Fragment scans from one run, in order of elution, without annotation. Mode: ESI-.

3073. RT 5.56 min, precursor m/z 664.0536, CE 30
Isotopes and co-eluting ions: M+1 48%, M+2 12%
664.058 6
535.012 3
391.965 2
390.958 3
359.993 19
358.987 100
326.007 3
314.997 28
312.980 4
281.009 4
271.007 5
256.967 3
237.019 7
232.944 7
230.952 16
228.949 5
215.941 4
214.933 8
187.970 4
185.954 3
170.943 4
103.918 3

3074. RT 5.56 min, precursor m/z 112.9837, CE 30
112.984 7
86.023 2
85.028 16
72.007 2
71.012 2
70.036 2
69.033 22
68.994 100
66.093 1
57.033 2

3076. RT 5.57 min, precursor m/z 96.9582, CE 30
96.958 53
79.956 2
78.957 100

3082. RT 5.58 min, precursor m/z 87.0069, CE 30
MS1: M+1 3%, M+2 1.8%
87.007 100
77.082 2
61.006 2
59.012 4
52.993 2

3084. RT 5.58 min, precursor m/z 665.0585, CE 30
665.061 42
391.964 11
360.987 18
359.992 100
358.987 72
341.983 4
326.007 12
315.999 10
314.997 17
313.987 5
272.009 4
262.942 7
262.921 5
256.968 6
237.019 8
232.943 7
231.954 4
230.952 50
228.949 5
215.940 9
214.933 5
187.970 3

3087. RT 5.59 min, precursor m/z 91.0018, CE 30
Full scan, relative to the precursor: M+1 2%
71.035 25
65.013 54
62.996 100
50.915 22

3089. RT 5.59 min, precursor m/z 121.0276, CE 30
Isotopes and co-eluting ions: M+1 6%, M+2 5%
121.028 100
108.020 1
94.028 18
93.033 1
66.033 1

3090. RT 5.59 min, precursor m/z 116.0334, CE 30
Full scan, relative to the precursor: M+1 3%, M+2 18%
116.033 11
99.924 46
99.007 9
98.023 4
88.038 4
74.023 5
73.028 100
72.044 3
71.048 2
59.012 6

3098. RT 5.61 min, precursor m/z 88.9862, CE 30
88.986 55
87.007 5
86.993 2
71.012 12
60.991 100
59.012 3

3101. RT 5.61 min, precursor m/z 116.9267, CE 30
116.927 100
100.924 2
99.924 14
99.007 3
74.031 1
74.023 3
73.028 31
72.007 1
71.049 1
59.012 1

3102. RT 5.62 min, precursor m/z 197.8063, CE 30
197.806 100
169.905 5
162.837 84
160.840 30
154.903 2
153.898 3
141.911 15
123.900 7
122.892 8
103.918 30
87.923 1
61.986 4

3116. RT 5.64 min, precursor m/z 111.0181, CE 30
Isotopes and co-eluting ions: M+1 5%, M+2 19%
111.018 100
95.076 1
83.049 1
83.012 1
70.028 1
68.012 1
67.028 1
67.017 1
58.033 1

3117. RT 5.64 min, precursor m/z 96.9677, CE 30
96.968 20
79.955 1
78.957 100

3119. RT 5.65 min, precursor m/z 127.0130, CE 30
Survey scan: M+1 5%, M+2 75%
127.013 100
115.864 4
84.044 7
83.049 4
82.028 26
80.022 4
51.976 3

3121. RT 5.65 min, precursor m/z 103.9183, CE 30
103.918 100
87.923 4
75.873 1
75.007 9
74.023 1
73.902 1
72.991 9
65.073 1
59.012 4

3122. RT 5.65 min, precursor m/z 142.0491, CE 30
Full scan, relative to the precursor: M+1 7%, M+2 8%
142.049 100
114.055 7
100.039 6
99.043 24

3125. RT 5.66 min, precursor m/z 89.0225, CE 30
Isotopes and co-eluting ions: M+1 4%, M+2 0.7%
89.023 100
87.007 1
71.012 1
67.895 1
60.991 31
59.012 1

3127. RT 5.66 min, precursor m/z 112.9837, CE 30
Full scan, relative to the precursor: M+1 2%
112.984 2
86.023 2
85.028 20
84.989 2
72.007 3
71.012 2
69.033 26
68.994 100
57.033 2

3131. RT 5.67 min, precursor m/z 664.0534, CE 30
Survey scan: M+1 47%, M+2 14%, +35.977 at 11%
664.053 6
535.009 3
391.966 1
359.992 20
358.987 100
326.006 3
314.997 26
312.981 4
281.010 4
271.007 5
262.942 1
256.968 3
237.019 9
232.943 7
230.951 16
228.949 7
215.941 3
214.933 8
188.954 2
187.970 4
170.943 3
103.918 3

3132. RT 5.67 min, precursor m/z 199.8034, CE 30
199.803 100
182.045 2
171.903 5
164.834 59
162.837 62
156.101 2
156.065 2
143.908 15
139.111 4
137.897 1
125.897 4
124.889 11
115.919 2
112.075 4
110.968 15
103.918 26
99.924 1
88.986 7
87.923 3
70.028 5
61.987 4
59.012 2

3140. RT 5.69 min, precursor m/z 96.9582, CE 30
96.958 42
79.956 1
78.957 100

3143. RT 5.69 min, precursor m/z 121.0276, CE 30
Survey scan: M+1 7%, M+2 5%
121.028 100
108.020 1
94.028 16
93.033 1
61.986 1

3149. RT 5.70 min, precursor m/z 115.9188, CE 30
115.919 62
99.924 48
99.007 9
98.023 4
88.039 4
74.023 5
73.028 100
72.044 3
71.048 4
59.012 5

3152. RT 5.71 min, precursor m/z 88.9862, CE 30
88.986 65
87.006 7
71.012 14
60.991 100
58.981 2

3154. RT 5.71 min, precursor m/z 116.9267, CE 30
116.927 100
100.924 2
99.924 14
99.007 3
74.031 1
74.023 2
73.028 29
72.007 1
71.048 1
59.012 1

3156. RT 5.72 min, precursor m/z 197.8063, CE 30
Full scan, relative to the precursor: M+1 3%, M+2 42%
197.806 100
169.905 4
163.838 1
162.837 89
160.840 34
154.903 1
153.898 2
141.911 10
123.900 4
122.892 6
103.918 21
87.923 1
61.987 3

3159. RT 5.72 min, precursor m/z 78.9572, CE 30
78.957 100
63.961 2

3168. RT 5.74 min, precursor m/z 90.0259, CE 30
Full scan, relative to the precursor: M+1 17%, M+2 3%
90.026 100
72.015 2
62.996 3
61.995 9
60.991 9

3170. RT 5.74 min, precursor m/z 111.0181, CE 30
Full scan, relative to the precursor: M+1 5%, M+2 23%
111.018 100
83.012 1
68.024 1

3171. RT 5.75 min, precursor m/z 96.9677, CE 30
96.968 20
79.956 2
78.957 100

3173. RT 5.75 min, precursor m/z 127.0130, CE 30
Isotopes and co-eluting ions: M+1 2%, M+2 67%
127.013 100
85.028 5
84.044 17
83.048 6
82.028 30
69.938 8

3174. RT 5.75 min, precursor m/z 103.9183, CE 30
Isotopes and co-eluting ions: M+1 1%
103.918 100
87.923 1
75.007 9
74.023 1
72.991 9
72.007 1
59.012 2

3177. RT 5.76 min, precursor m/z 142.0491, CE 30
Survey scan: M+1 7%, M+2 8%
142.049 100
85.027 5
76.969 5

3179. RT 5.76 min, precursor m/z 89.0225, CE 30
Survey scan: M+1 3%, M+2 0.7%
89.023 100
71.012 2
60.991 29
59.012 1

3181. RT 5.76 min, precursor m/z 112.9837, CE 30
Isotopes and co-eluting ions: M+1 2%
112.984 3
98.953 2
85.028 16
72.007 2
71.012 3
69.033 21
68.994 100

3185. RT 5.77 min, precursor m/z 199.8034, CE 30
199.803 100
171.903 4
164.834 55
162.837 64
156.898 1
156.101 2
155.896 1
143.908 10
139.111 4
138.054 1
125.897 1
124.889 7
115.918 1
110.968 10
103.918 16
99.924 3
88.986 5
70.028 1
68.073 2
68.069 3
61.987 1
59.012 2

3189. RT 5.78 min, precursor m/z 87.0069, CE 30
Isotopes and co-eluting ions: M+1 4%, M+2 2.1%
87.007 100
67.509 35
59.012 4

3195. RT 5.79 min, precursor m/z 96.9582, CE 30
96.958 43
79.956 1
78.957 100

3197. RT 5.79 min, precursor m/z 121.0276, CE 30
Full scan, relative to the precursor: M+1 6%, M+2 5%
121.028 100
108.020 1
94.028 16
66.033 1

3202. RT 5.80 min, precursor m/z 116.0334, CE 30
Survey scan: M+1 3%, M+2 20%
116.033 12
99.924 46
99.007 10
98.023 4
88.038 4
74.023 6
73.028 100
72.044 4
71.048 3
59.012 4

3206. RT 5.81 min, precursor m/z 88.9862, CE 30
88.986 57
71.012 11
60.991 100

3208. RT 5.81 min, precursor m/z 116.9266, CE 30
116.927 100
100.924 2
99.924 15
99.007 3
74.031 1
74.023 2
73.028 29
72.007 1
71.048 1
59.012 2

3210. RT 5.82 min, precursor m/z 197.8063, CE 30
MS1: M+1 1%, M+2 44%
197.806 100
169.906 5
163.838 1
162.837 85
160.840 33
154.903 1
153.899 2
141.911 13
123.900 4
122.892 8
103.918 25
87.923 2
61.987 3

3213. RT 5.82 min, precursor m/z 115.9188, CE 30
115.919 65
99.924 46
99.007 10
98.023 5
88.038 4
74.023 5
73.028 100
72.043 5
71.048 1
59.012 4

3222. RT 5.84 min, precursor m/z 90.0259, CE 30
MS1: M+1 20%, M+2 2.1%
90.026 100
62.996 7
61.995 8
60.991 14

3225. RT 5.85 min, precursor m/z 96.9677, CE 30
96.968 17
79.955 1
78.957 100

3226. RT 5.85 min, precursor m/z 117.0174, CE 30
117.017 23
100.924 6
99.924 49
99.007 8
74.031 3
74.023 10
73.028 100
72.007 4
59.012 5

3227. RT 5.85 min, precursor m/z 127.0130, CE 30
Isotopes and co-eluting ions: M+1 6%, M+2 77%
127.013 100
85.028 5
84.044 10
82.028 26
69.936 7

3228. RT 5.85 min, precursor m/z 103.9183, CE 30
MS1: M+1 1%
103.918 100
87.923 3
75.007 8
74.023 1
72.991 7
59.012 3
56.912 1

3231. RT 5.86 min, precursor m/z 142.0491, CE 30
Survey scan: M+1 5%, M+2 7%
142.049 100
114.054 5
99.043 11
84.050 4
71.037 6

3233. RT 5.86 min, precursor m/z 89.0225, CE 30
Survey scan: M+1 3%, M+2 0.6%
89.023 100
87.007 3
71.012 3
60.991 30

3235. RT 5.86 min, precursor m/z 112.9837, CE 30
112.984 3
97.929 3
85.028 18
72.007 3
71.012 2
70.028 2
69.033 26
68.994 100
57.033 3

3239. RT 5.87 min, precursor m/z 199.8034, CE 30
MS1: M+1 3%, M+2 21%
199.803 100
183.101 1
171.903 3
164.834 56
163.838 1
162.837 63
156.899 1
156.101 3
156.064 1
155.895 1
143.908 7
139.111 2
125.897 3
124.889 5
110.968 7
103.918 17
99.924 1
88.986 3
61.986 2

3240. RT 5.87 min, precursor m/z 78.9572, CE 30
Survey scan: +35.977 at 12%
78.957 100
63.961 3

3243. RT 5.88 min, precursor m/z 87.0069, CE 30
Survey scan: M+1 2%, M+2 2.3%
87.007 100
67.687 2
67.510 24
67.506 11
59.664 2
59.012 7
55.461 2

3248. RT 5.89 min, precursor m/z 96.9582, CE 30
96.958 46
79.955 1
78.957 100

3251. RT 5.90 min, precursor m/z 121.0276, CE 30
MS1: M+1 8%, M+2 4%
121.028 100
108.020 1
94.028 16
93.033 1
66.033 1

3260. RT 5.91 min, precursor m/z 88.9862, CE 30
88.986 56
87.007 4
71.012 9
60.991 100
57.032 2

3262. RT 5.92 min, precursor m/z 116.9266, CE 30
116.927 100
100.924 2
99.924 14
99.007 3
74.031 1
74.023 2
73.028 29
72.007 1
71.048 1
59.012 1

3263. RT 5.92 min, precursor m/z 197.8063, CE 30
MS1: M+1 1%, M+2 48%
197.806 100
169.906 6
163.837 1
162.837 88
160.840 33
153.898 2
141.911 14
123.900 6
122.892 9
103.918 28
87.923 2
70.018 1
61.987 3

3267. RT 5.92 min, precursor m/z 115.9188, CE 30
115.919 63
99.924 52
99.007 11
98.023 5
88.039 4
74.023 5
73.028 100
72.044 4
71.048 2
59.012 4

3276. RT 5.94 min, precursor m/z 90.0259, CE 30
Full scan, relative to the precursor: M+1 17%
90.026 100
72.015 2
62.996 8
61.995 10
60.991 14

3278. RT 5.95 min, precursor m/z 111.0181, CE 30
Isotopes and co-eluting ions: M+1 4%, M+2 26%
111.018 100
83.048 1
83.012 1
70.028 1
68.012 1
67.028 1
67.017 1
59.035 1

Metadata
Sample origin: Homo sapiens
Sample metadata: method: negative mode, HSS T3 reversed phase; time: 72 h pyruvate deprivation; strain: RKO; treatment: nicotinamide 10 mM for 6 h, then pyruvate deprivation; genotype: wild type (negative control shRNA); material: colorectal cancer cells
Study: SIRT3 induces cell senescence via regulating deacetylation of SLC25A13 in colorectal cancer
